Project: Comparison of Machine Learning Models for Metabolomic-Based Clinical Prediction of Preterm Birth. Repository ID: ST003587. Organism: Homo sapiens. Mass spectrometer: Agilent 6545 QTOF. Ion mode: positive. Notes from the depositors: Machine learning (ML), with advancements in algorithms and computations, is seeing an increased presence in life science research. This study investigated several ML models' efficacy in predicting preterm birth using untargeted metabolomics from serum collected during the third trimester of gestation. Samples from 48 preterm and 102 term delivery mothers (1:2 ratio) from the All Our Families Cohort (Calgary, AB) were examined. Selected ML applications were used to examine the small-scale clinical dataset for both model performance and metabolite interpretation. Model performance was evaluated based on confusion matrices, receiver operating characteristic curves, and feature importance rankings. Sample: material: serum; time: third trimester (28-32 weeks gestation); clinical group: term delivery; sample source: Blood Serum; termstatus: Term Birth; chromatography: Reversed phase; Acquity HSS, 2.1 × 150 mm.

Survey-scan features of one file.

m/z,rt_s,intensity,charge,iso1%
447.218,323,1.2e3,-,-
240.193,323,9.5e2,-,-
362.221,323,9.1e2,-,-
208.064,324,6.4e2,-,-
277.140,324,1.2e3,-,-
167.038,324,1.1e3,-,-
153.090,324,2.0e3,-,-
219.098,325,3.1e3,1,12
197.117,325,1.1e3,-,-
652.722,325,8.0e2,2,64
646.708,325,8.1e2,2,65
213.119,325,6.1e2,-,-
127.538,325,6.0e2,-,-
630.740,326,3.9e3,2,55
197.078,326,2.1e3,-,-
641.731,326,1.4e3,2,49
649.713,326,9.5e2,2,61
438.800,326,5.9e2,3,48
237.109,326,4.3e3,1,13
523.307,326,2.3e3,1,23
272.163,326,1.2e3,-,-
657.697,326,8.5e2,1,30
369.150,326,6.9e2,-,-
209.114,327,3.1e3,1,11
183.101,327,6.1e2,-,-
311.195,327,1.1e3,-,-
101.043,327,9.4e2,-,-
107.070,327,9.4e2,-,-
247.087,327,1.7e3,-,-
145.016,327,7.5e2,-,-
121.557,327,6.1e2,-,-
221.077,328,1.9e3,-,-
241.203,328,2.8e3,2,32
283.114,328,1.4e3,-,-
493.260,328,6.7e2,-,-
359.007,329,7.3e2,-,-
123.080,329,2.4e3,-,-
183.062,329,7.1e2,-,-
287.145,329,7.6e2,-,-
235.094,330,1.5e3,-,-
